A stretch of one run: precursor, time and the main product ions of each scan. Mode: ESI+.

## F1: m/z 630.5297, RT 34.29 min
364.3281|2.69; 432.3802|2.51; 433.3904|2.81; 475.4682|4.12; 476.4796|13.24; 477.4666|9.15; 518.4788|44.14; 519.4479|100.00; 520.4254|2.02; 545.5380|3.56; 613.5213|2.52; 616.5398|2.22

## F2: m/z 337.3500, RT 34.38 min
95.1266|5.97; 109.1325|8.11; 111.1216|6.96; 123.1666|8.74; 125.1680|7.39; 127.0734|4.04; 137.0848|7.76; 139.1165|6.16; 151.1315|13.75; 165.1448|4.71; 193.2158|13.20; 207.1881|4.21; 209.1858|2.87; 211.1997|3.49; 225.2386|3.05; 235.2263|3.80; 249.1581|5.86; 253.2771|2.67; 263.3227|4.61; 277.3086|4.13; 281.3168|5.61; 295.3234|4.93; 301.3219|10.64; 302.3683|5.64; 309.2921|2.88; 319.3141|100.00; 320.3044|17.08; 337.3482|38.09

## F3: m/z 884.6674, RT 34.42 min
227.1921|100.00; 227.8537|11.47; 271.2293|5.08; 359.2866|7.70; 509.3356|2.29; 866.9261|4.14; 867.7397|11.30

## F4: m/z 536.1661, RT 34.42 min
104.1069|3.28; 147.0655|3.16; 149.0448|53.37; 167.0553|16.86; 221.0840|9.78; 223.0634|10.34; 225.0426|4.35; 239.0946|6.84; 281.0510|57.37; 299.0616|100.00; 311.2944|2.69; 326.9652|5.68; 341.0173|8.39; 344.9760|23.45; 355.0695|2.37; 359.0282|15.58; 415.0362|38.72

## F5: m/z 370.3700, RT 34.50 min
310.3037|2.15; 311.2929|2.98; 323.3512|8.04; 324.3922|2.60; 328.3311|2.51; 334.3366|10.48; 352.3853|100.00; 353.3041|6.85

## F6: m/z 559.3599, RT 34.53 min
233.2067|2.27; 446.4054|4.39; 447.3032|9.94; 475.3459|2.90; 499.3651|4.70; 501.2863|7.26; 502.3523|37.42; 503.3447|100.00; 504.0955|4.56; 523.6958|3.09; 524.5951|4.15; 527.4846|2.79; 531.5699|3.00; 540.6393|3.06; 541.5114|25.37; 542.4071|6.95

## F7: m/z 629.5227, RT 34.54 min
363.2741|1.63; 431.3364|19.20; 461.3346|2.75; 475.3987|7.62; 487.3989|2.66; 500.4069|0.89; 517.3970|37.38; 543.4611|7.63; 556.4692|0.80; 557.4774|1.03; 614.4979|1.86; 629.5213|100.00

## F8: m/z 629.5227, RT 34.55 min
364.3545|3.36; 431.4177|20.53; 461.4187|5.21; 475.4797|5.23; 487.4898|7.74; 517.4701|100.00; 518.1441|4.50; 543.5334|15.83

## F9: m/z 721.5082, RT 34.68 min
159.9712|3.54; 184.0732|100.00; 185.0768|11.42; 197.7833|4.39; 277.8185|3.33; 301.0034|3.38; 309.2774|9.77; 402.3413|3.82; 420.4161|4.90; 437.0734|3.62; 495.2627|4.19; 495.8322|3.59; 551.3300|8.27; 607.5526|3.75

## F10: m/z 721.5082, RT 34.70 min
184.1496|22.20; 408.9470|12.18; 519.5707|8.19; 533.4240|8.24; 571.4490|94.16; 589.5853|16.13; 606.6980|21.94; 608.5349|12.16; 609.6268|11.78; 623.6843|15.08; 633.6279|14.69; 645.6340|19.95; 647.6649|14.48; 648.7161|9.65; 660.6921|9.56; 661.6254|42.76; 662.6064|17.22; 663.6019|51.16; 665.4537|20.82; 675.6478|10.09; 678.0933|9.71; 684.9066|9.92; 685.9923|14.36; 689.6069|21.90; 702.7035|15.91; 703.6158|100.00; 704.5049|29.02; 710.0635|11.64

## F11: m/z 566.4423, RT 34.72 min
285.2953|5.93; 295.3355|7.05; 311.3459|10.23; 366.3892|17.21; 368.7070|8.10; 369.3652|100.00; 463.3408|7.38; 465.4067|6.21; 478.3036|8.83; 479.3528|5.80; 481.2328|10.20; 492.5553|7.08; 493.5572|5.83; 503.4485|7.77; 505.5404|9.21; 506.4417|31.07; 507.3764|15.22; 508.4435|17.79; 510.3795|5.95; 511.3724|31.60; 520.5646|7.24; 530.4922|14.38; 531.5505|29.05; 534.4507|8.08; 547.9028|21.22; 548.5506|97.89; 549.4796|83.81; 558.0665|9.40

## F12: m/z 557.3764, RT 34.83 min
239.0829|2.05; 295.1457|16.32; 389.1878|6.35; 445.2500|84.03; 501.3126|100.00; 557.3749|35.50

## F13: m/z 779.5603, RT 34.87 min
311.3167|11.34; 452.0665|12.21; 501.3181|17.17; 512.0662|12.15; 533.4060|21.36; 543.8356|12.16; 571.4223|19.66; 589.6256|19.75; 594.7129|52.03; 629.6136|41.99; 638.6969|17.42; 648.3506|11.74; 655.7386|31.31; 662.6603|17.74; 679.3392|16.69; 681.7302|14.06; 692.6191|12.24; 694.7157|19.25; 703.8127|16.61; 705.6675|29.64; 719.4618|47.31; 720.6714|26.67; 721.6593|85.03; 741.5748|11.56; 753.0112|18.37; 761.5981|100.00; 762.6205|40.99; 768.1859|17.70

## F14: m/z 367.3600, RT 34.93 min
95.0584|3.52; 109.1036|4.57; 111.1077|5.31; 123.0540|11.98; 129.0721|3.44; 137.0385|12.57; 139.0697|3.83; 151.0703|3.85; 153.1133|4.61; 157.1094|5.62; 163.1611|3.63; 165.1692|3.45; 177.1320|4.48; 181.1402|6.59; 191.1213|4.05; 205.2187|5.29; 207.2057|4.96; 241.1877|3.61; 255.1808|8.37; 283.2397|3.59; 291.3502|8.78; 293.2733|3.00; 297.2912|7.31; 309.2971|15.05; 311.1724|43.99; 331.3335|26.22; 339.2613|16.87; 349.3469|100.00

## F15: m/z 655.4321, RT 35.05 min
269.1149|10.88; 271.2020|13.96; 295.2978|12.91; 311.2069|13.10; 395.3154|11.42; 409.4736|11.65; 485.3529|11.78; 495.3477|11.80; 505.4322|10.95; 524.6704|14.23; 525.4465|15.96; 533.3316|15.34; 539.3613|25.12; 543.5009|21.80; 567.5530|14.07; 579.4849|13.51; 581.3853|28.24; 594.6757|20.76; 595.4970|51.22; 596.5656|15.69; 597.5338|38.61; 598.8238|23.47; 599.4424|97.39; 609.4355|20.54; 620.5513|12.27; 636.8198|20.39; 637.5666|100.00; 638.4374|61.06

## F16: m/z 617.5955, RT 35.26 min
199.2156|7.46; 227.1848|61.80; 228.2025|9.14; 255.2515|76.86; 256.2408|7.63; 283.3102|11.75; 320.3447|35.65; 355.0504|5.76; 363.2986|7.67; 398.9465|5.45; 429.5049|5.72; 443.6674|7.50; 483.3346|5.70; 485.4664|6.26; 505.5019|8.51; 529.5137|9.18; 532.9793|6.15; 535.8148|5.72; 543.5989|11.68; 557.4466|12.73; 559.5438|22.84; 561.4763|10.02; 571.6226|5.85; 581.6185|7.93; 585.5499|6.18; 599.5236|75.78; 600.5472|100.00; 608.8263|7.00

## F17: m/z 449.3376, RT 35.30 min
109.0894|3.11; 137.1380|2.24; 165.1798|3.83; 177.2212|2.79; 179.1856|2.17; 183.2224|2.49; 249.2810|2.76; 307.3541|2.27; 323.3342|3.15; 347.4255|2.79; 349.3762|5.47; 351.3520|3.00; 361.4394|2.71; 389.3449|7.38; 393.4226|7.23; 403.4729|3.59; 413.4596|10.65; 419.4435|17.93; 421.4607|2.17; 431.4753|100.00; 432.4129|9.14; 433.1979|5.82

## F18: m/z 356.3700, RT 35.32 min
104.0425|6.85; 167.1549|2.79; 209.2298|2.77; 212.1864|2.04; 267.0348|5.59; 268.0303|8.21; 269.0989|4.08; 284.3331|10.80; 295.3110|8.62; 297.2552|3.25; 298.3688|4.54; 300.2879|23.60; 301.2437|2.05; 321.2398|3.23; 326.3138|3.38; 338.3383|100.00; 339.2628|31.90; 339.9674|2.42

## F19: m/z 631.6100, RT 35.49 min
364.3125|4.90; 431.3853|2.41; 432.4378|4.60; 433.3596|6.71; 476.5499|8.21; 477.4953|4.66; 489.4998|2.92; 502.5471|2.15; 517.5650|4.14; 518.4998|34.55; 519.4607|100.00; 520.3739|3.90; 545.6063|9.04; 575.5887|2.12; 613.5415|6.17; 614.6084|3.82

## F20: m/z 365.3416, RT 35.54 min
95.0856|57.23; 97.1012|33.67; 109.1012|92.24; 111.0805|17.42; 111.1169|27.81; 113.0597|100.00; 121.1011|15.42; 123.0804|36.65; 123.1168|90.14; 127.0753|30.42; 137.0960|42.07; 137.1324|70.90; 141.0909|24.01; 151.1115|25.17; 151.1480|53.96; 155.1065|28.56; 165.1272|19.85; 165.1637|28.56; 169.1220|16.21; 179.1428|20.45; 179.1794|18.44; 193.1586|15.44; 193.1949|16.15; 197.1535|15.36; 294.2788|26.03; 319.3368|18.86; 347.3309|20.76; 365.3373|52.29

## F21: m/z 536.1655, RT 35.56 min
140.1432|2.26; 147.0654|2.78; 149.0447|49.61; 167.0552|14.97; 221.0840|9.77; 223.0632|9.91; 225.0425|3.49; 239.0945|6.46; 281.0508|57.67; 299.0614|100.00; 326.9652|4.68; 341.0174|8.07; 344.9758|19.75; 355.0690|2.19; 359.0281|15.28; 415.0359|48.00; 503.1061|3.03

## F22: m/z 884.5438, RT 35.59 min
171.1375|81.49; 184.0732|5.42; 199.1686|3.85; 227.1999|58.15; 255.2294|3.54; 283.2627|100.00; 797.5031|3.96

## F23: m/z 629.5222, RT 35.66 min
363.2739|1.83; 431.3362|19.35; 461.3342|2.87; 475.3985|7.42; 487.3986|2.71; 500.4052|0.99; 517.3968|39.50; 543.4609|8.28; 556.4684|1.04; 557.4762|0.92; 614.4982|1.68; 629.5212|100.00

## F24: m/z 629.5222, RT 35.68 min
364.2893|3.40; 431.3654|20.20; 461.3765|5.07; 475.4388|4.40; 487.4501|7.78; 517.4377|100.00; 518.1168|4.00; 543.4930|14.95; 599.5276|2.13

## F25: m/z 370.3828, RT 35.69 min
244.2013|2.07; 296.3089|4.58; 310.3375|2.19; 314.3777|28.37; 334.3770|6.70; 335.3531|9.80; 340.3441|3.54; 342.3567|2.11; 352.4207|100.00; 353.3631|9.99

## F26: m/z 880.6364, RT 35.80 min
199.1585|2.17; 227.1435|100.00; 227.9070|2.75; 255.2647|4.27; 283.2592|16.03; 509.3025|2.84; 793.6029|6.51; 862.6101|5.45; 863.6824|18.21; 880.6251|4.54

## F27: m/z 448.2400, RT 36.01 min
370.2448|100.00; 371.1295|3.81; 429.4987|2.92; 430.4493|7.15; 431.4019|2.32

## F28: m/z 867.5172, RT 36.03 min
255.2700|11.63; 283.3380|16.42; 311.3373|8.28; 385.3307|100.00; 481.3162|7.35; 482.4923|4.29; 483.3589|12.57; 506.4699|12.32; 507.4147|7.04; 607.5919|5.58; 621.5375|6.45; 677.7545|6.51; 682.7100|10.26; 695.6422|40.58; 713.6146|8.23; 717.7415|4.40; 769.8033|12.65; 773.7622|4.37; 775.6654|8.80; 782.7069|50.20; 807.9061|4.87; 809.7091|9.00; 831.5797|9.45; 835.7937|7.43; 837.4216|6.30; 840.0289|7.70; 849.7294|85.74; 850.7908|6.59

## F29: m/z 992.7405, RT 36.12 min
259.3055|14.92; 277.2409|52.69; 295.2627|46.34; 333.3262|17.71; 351.3015|26.71; 369.3369|20.07; 489.4777|8.91; 515.4728|21.08; 517.5406|21.48; 533.5569|16.71; 535.4982|39.92; 543.5477|10.45; 553.5488|24.33; 561.4990|7.54; 627.5695|82.91; 645.6354|100.00; 663.7015|36.62; 699.6893|7.36; 791.7360|8.12; 809.8423|7.14; 811.6218|15.66; 903.8961|6.37; 921.8344|14.03; 939.8860|8.01; 957.9092|9.84; 974.8773|13.43; 975.8943|19.89; 992.7292|13.17

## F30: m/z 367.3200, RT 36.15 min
109.1251|5.16; 111.1026|5.95; 123.1222|9.29; 125.1334|5.42; 137.1252|5.56; 149.0945|5.94; 151.0881|5.65; 163.1413|7.81; 191.1813|8.86; 205.2229|6.10; 226.2504|5.26; 240.2918|5.19; 255.1898|7.16; 268.2962|6.40; 269.2839|6.39; 282.2434|9.22; 283.3456|7.81; 291.3438|5.02; 297.2265|5.33; 307.2914|5.63; 309.2153|8.25; 310.3253|5.48; 311.2895|18.27; 331.3187|26.85; 335.3934|5.98; 336.4005|5.15; 348.4193|7.51; 349.3637|100.00

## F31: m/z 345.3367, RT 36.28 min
75.1041|11.07; 93.0660|61.82; 141.1685|2.59; 163.1791|3.42; 197.1575|3.75; 205.2461|3.01; 213.2542|2.31; 219.2717|2.04; 233.2727|3.02; 235.2371|2.10; 253.3118|7.36; 261.3284|2.22; 271.0696|6.03; 273.0346|2.04; 275.2347|4.55; 285.3322|6.77; 289.3225|8.07; 299.2151|2.12; 303.2528|2.76; 309.1813|3.32; 310.1998|2.59; 327.3075|100.00; 328.2215|10.40; 329.2746|4.77

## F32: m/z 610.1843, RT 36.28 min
149.0447|16.48; 167.0554|4.82; 221.0839|25.81; 225.0426|2.57; 239.0945|15.80; 266.9985|3.26; 281.0510|12.77; 285.0093|27.69; 299.0615|22.34; 344.9758|5.13; 355.0695|100.00; 373.0795|2.20; 400.9846|11.31; 415.0360|11.19; 418.9948|7.67; 489.0545|2.48

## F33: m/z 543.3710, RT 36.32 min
209.1205|3.85; 215.1437|3.41; 237.2896|3.50; 311.3373|4.21; 337.2599|5.68; 351.2408|3.51; 357.3076|3.34; 384.2725|4.15; 426.6945|4.68; 441.3807|7.00; 442.6547|5.07; 449.4726|6.07; 455.3788|3.97; 467.5161|4.18; 469.2141|6.94; 483.4014|22.18; 485.4693|12.59; 487.4610|36.27; 497.4544|4.66; 499.4008|9.30; 500.4462|10.73; 507.6678|4.02; 508.5105|12.22; 511.5936|6.22; 513.6262|4.61; 525.4152|100.00; 526.4123|44.81; 534.7542|6.15

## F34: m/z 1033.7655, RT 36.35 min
318.3040|11.32; 627.7789|16.98; 630.2709|20.03; 631.1906|22.09; 685.4326|13.30; 733.6702|10.62; 797.7645|10.37; 829.0515|26.98; 833.0432|10.02; 837.6547|11.83; 846.7135|11.53; 867.4662|10.39; 883.7380|21.77; 911.6541|100.00; 913.6364|83.37; 948.8242|18.45; 957.9175|18.90; 971.6943|10.90; 973.3826|15.03; 974.4474|17.09; 977.4742|10.35; 989.8354|17.52; 997.9326|70.50; 998.8060|28.71; 1001.8412|17.93; 1007.1587|10.73; 1015.8381|69.41; 1016.8818|20.52

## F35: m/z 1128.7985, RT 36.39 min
227.1193|13.57; 255.1814|100.00; 299.3213|2.94; 359.3279|6.53; 387.3473|5.63; 531.4594|2.57; 885.6241|3.00; 1111.8608|43.36

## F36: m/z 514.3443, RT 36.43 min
402.2598|17.88; 458.3278|100.00; 459.1776|2.47; 496.4651|2.62; 497.4511|4.10

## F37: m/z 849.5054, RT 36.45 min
293.2277|6.49; 309.3190|7.36; 311.2125|8.60; 383.2610|4.74; 385.3849|100.00; 387.3900|4.74; 461.3673|5.29; 465.3300|12.92; 505.5966|7.40; 519.3661|6.62; 521.4253|6.38; 523.3765|6.42; 603.5375|4.69; 629.5756|4.03; 687.4907|5.98; 695.6355|8.40; 751.7162|4.07; 757.5941|7.57; 762.6863|8.14; 763.7119|4.57; 767.7335|4.01; 775.6862|27.15; 789.6833|21.09; 790.7180|5.71; 793.6583|5.73; 813.6067|4.91; 831.6957|68.26; 832.7457|5.64

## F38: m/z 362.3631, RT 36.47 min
113.1479|5.05; 135.0932|6.90; 137.1620|5.33; 150.0464|4.88; 151.0884|5.93; 164.2069|4.54; 178.1156|4.51; 193.2016|4.66; 217.1891|4.71; 234.2400|8.19; 235.1940|4.91; 240.2682|5.16; 260.2368|7.74; 277.3286|5.85; 281.1973|6.64; 293.3455|4.69; 299.2483|9.36; 302.1451|8.28; 305.1837|20.42; 306.1814|89.19; 307.1242|38.26; 316.2887|5.79; 320.3080|8.15; 321.3885|5.85; 327.3642|17.54; 344.2812|100.00; 345.2681|96.35; 346.2445|6.25

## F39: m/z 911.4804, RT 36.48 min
176.9920|1.97; 227.2003|4.52; 373.2112|2.21; 509.2035|94.53; 527.2136|18.01; 583.2407|2.10; 911.4793|100.00

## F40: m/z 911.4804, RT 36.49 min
509.2797|100.00; 510.2437|13.71; 527.3710|2.06; 893.4943|5.69

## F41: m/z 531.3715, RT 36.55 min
123.1303|5.51; 221.2066|12.55; 235.2123|4.53; 237.1541|3.91; 275.1943|4.02; 347.3873|4.03; 367.3700|5.22; 383.2970|6.27; 399.3148|5.50; 401.3763|6.21; 419.3987|5.12; 431.5080|4.19; 457.3893|15.98; 458.5500|4.19; 471.3823|17.73; 473.4895|24.45; 475.3850|82.55; 485.4427|6.71; 486.4860|30.09; 489.4855|5.04; 495.5379|7.38; 496.4161|8.85; 499.4971|6.38; 503.5255|7.80; 512.6266|16.04; 513.5021|100.00; 514.5463|11.04; 515.3873|4.45

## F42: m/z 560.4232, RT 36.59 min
415.5096|5.91; 417.3639|6.85; 441.3244|4.93; 442.3354|15.15; 448.4836|6.71; 473.3997|66.40; 475.4818|6.33; 483.5071|8.66; 486.5166|8.83; 498.4333|10.25; 500.4033|12.97; 501.6114|16.39; 502.5367|22.00; 503.4211|7.20; 504.3836|23.66; 507.1799|5.42; 515.4725|7.41; 516.4020|6.96; 517.4880|7.44; 518.6339|6.49; 524.6859|5.13; 525.4395|5.57; 528.3663|4.99; 532.6743|5.15; 541.5383|40.29; 542.5262|100.00; 543.5098|72.31; 551.9539|11.26

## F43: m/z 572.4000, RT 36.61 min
100.1120|2.82; 286.3105|3.43; 402.2193|2.57; 458.2810|13.18; 514.3434|100.00; 572.3992|17.90

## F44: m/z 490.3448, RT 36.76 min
123.1081|4.79; 327.1488|4.71; 329.1990|4.88; 332.2921|5.52; 364.3813|8.62; 402.1077|4.59; 403.2922|15.37; 416.3364|5.17; 417.3524|4.95; 428.4745|5.65; 431.4178|8.52; 432.4625|8.96; 433.4489|10.86; 434.3936|18.40; 444.4984|8.65; 448.5464|4.79; 455.4317|16.15; 462.6662|9.34; 471.7221|16.36; 472.5034|100.00; 473.4152|75.89; 481.9054|6.71

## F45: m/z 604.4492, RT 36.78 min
132.1187|100.00; 341.2874|4.25; 377.3146|4.40; 473.4815|16.15; 488.2266|3.69; 491.3451|5.74; 492.5051|10.29; 503.6031|3.75; 517.5573|7.83; 518.6082|4.25; 519.4359|5.59; 529.4841|8.27; 530.6078|3.73; 531.6484|4.14; 542.6536|4.80; 544.4963|11.51; 545.5842|18.23; 546.5401|14.63; 548.3469|6.61; 549.3932|3.59; 558.6843|4.81; 559.8748|4.12; 561.5446|6.82; 568.6271|3.63; 572.6000|7.39; 586.4791|65.52; 587.4623|32.79; 588.1851|9.27

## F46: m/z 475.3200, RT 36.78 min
95.0858|3.88; 109.1012|7.35; 111.1163|3.33; 121.1007|2.47; 123.1161|4.46; 125.0954|3.31; 137.1320|3.65; 151.1474|3.20; 306.1337|5.51; 307.1373|6.84; 354.3239|2.14; 361.1927|11.35; 362.1958|61.62; 363.1985|100.00; 374.3757|3.64; 418.2574|16.97; 419.2611|60.16

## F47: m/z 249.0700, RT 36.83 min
118.1320|25.46; 132.0957|100.00; 161.1235|2.51; 171.0924|3.00; 175.1032|2.83; 179.1370|3.20; 189.1521|4.77; 191.0434|2.85; 193.1678|5.41; 203.2166|2.43; 213.0930|2.39; 221.2024|2.58; 231.1149|18.71; 232.0999|3.09

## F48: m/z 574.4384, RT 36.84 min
95.0859|2.08; 102.0916|4.73; 102.1278|100.00; 109.1014|2.22; 133.0859|2.80; 199.1692|4.74; 227.2002|24.68; 228.2037|7.09; 255.2315|22.35; 256.2348|9.27; 283.2618|4.61; 417.2560|3.06; 515.3456|2.49; 516.3499|2.94

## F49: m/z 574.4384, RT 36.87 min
199.2339|7.89; 227.2142|32.16; 228.2131|6.64; 255.2719|47.65; 256.2032|10.61; 283.2981|8.48; 362.9832|8.40; 427.1590|12.29; 462.5504|9.13; 473.3658|55.29; 475.4145|4.79; 489.4962|9.95; 501.8748|7.58; 511.4864|11.60; 514.3611|13.28; 515.4988|38.35; 516.4216|100.00; 517.5629|32.63; 518.6888|24.35; 530.6129|5.93; 538.4747|11.46; 539.4207|16.48; 542.5145|9.94; 555.5343|25.71; 556.4706|62.52; 557.3599|28.48; 562.8190|8.78; 565.1123|14.54

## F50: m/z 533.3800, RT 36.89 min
445.4772|2.45; 459.4929|3.97; 473.4334|42.87; 474.3894|100.00; 475.4125|12.16; 477.4489|4.19; 497.5648|3.06; 501.0891|2.89; 514.6088|9.19; 515.5173|32.08; 516.4311|7.89; 524.7552|2.09

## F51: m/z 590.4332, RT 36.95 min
335.3811|2.14; 447.4674|3.90; 461.7369|2.32; 476.4330|2.22; 478.4666|3.74; 488.4689|3.53; 502.4781|5.59; 508.8620|2.19; 516.5798|3.99; 530.5215|15.50; 531.6166|6.44; 532.7288|3.09; 534.4063|2.25; 535.4085|2.10; 545.5123|4.57; 546.4497|2.11; 554.7879|7.50; 555.5573|3.66; 558.5703|4.87; 571.6134|6.88; 572.5764|41.65; 573.5022|100.00; 582.1572|2.76

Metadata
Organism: Homo sapiens
Instrument: LTQ Orbitrap Velos
Study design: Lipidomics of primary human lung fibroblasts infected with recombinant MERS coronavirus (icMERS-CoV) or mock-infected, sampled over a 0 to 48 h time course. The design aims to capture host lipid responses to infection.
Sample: treatment: mock infection (control); material: primary lung fibroblasts; time: 48 h; method: lipidomics LC-MS/MS, HSST3 column, positive mode
Project: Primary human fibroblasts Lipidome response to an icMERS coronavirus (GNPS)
